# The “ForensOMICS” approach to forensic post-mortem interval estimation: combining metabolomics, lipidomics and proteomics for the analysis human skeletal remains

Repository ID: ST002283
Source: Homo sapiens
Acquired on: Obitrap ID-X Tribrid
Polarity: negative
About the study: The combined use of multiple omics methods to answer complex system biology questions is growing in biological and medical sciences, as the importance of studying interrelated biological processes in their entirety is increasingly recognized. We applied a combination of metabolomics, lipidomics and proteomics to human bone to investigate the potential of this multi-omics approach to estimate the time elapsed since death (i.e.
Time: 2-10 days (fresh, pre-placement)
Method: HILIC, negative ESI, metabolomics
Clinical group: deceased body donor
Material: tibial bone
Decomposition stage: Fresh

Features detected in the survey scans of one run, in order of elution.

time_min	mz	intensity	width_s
2.79	524.368	7.9e4	4
2.79	402.284	7.3e4	3
2.79	421.278	6.9e4	11
2.79	846.264	6.9e4	5
2.79	534.389	6.6e4	4
2.79	468.342	6.4e4	3
2.79	686.427	6.3e4	16
2.79	873.512	6.2e4	5
2.79	859.532	6.0e4	5
2.79	448.352	5.5e4	5
2.79	688.309	5.4e4	5
2.79	661.399	5.1e4	6
2.79	411.268	4.9e4	5
2.79	693.492	4.8e4	9
2.79	665.465	4.6e4	4
2.79	396.257	4.0e4	4
2.79	766.304	3.9e4	6
2.79	571.340	3.8e4	5
2.79	825.437	3.8e4	6
2.79	834.290	3.7e4	5
2.79	656.882	3.6e4	12
2.79	409.289	3.5e4	3
2.79	394.306	3.4e4	3
2.79	506.358	3.2e4	5
2.79	622.425	3.0e4	9
2.80	908.295	9.7e4	5
2.80	701.591	8.9e4	3
2.80	710.290	6.7e4	5
2.81	805.620	1.1e5	15
2.81	496.410	7.7e4	5
2.81	652.463	6.9e4	5
2.81	450.332	5.8e4	4
2.81	914.253	5.7e4	4
2.81	698.317	4.2e4	7
2.81	659.472	4.1e4	4
2.81	459.196	3.9e4	8
2.81	427.316	3.8e4	4
2.81	982.239	3.6e4	4
2.81	712.462	3.3e4	5
2.81	400.305	3.2e4	4
2.81	902.279	3.1e4	3
2.82	421.297	1.1e5	6
2.82	495.362	1.1e5	6
2.82	566.378	1.0e5	5
2.82	453.356	9.2e4	6
2.82	664.463	8.9e4	5
2.82	447.294	8.0e4	5
2.82	778.277	7.7e4	5
2.82	1111.003	7.6e4	5
2.82	621.418	7.5e4	5
2.82	396.205	7.4e4	4
2.82	533.405	7.1e4	4
2.82	411.321	6.8e4	5
2.82	540.364	6.0e4	6
2.82	589.445	5.7e4	6
2.82	764.575	5.7e4	15
2.82	976.281	4.8e4	5
2.82	735.502	4.7e4	14
2.82	381.274	4.0e4	5
2.82	377.359	3.9e4	4
2.82	376.106	3.8e4	5
2.82	550.384	3.6e4	6
2.82	398.202	3.1e4	4
2.83	620.408	9.5e4	4
2.83	357.156	7.2e4	5
2.83	374.316	6.3e4	4
2.83	583.213	5.3e4	11
2.83	635.436	4.8e4	7
2.83	706.340	4.7e4	7
2.83	477.341	4.1e4	15
2.83	518.284	3.7e4	8
2.83	707.471	3.2e4	15
2.84	527.287	1.6e5	13
2.84	495.313	1.3e5	5
2.84	475.155	1.3e5	9
2.84	505.334	1.3e5	5
2.84	577.394	1.2e5	4
2.84	463.377	9.1e4	6
2.84	686.490	8.8e4	9
2.84	439.352	8.6e4	6
2.84	379.352	8.1e4	7
2.84	375.255	8.0e4	14
2.84	584.391	7.8e4	5
2.84	375.208	7.8e4	8
2.84	459.321	7.6e4	4
2.84	479.158	6.9e4	9
2.84	753.259	5.3e4	7
2.84	503.372	4.7e4	4
2.84	562.383	4.4e4	4
2.84	424.305	4.4e4	4
2.84	519.388	4.3e4	7
2.84	637.451	4.2e4	8
2.84	619.351	4.1e4	6
2.84	1071.656	4.0e4	5
2.84	383.351	3.8e4	9
2.84	1159.708	3.5e4	5
2.84	1103.013	3.2e4	2
2.84	670.405	3.2e4	6
2.84	409.305	3.1e4	4
2.84	489.342	3.1e4	11
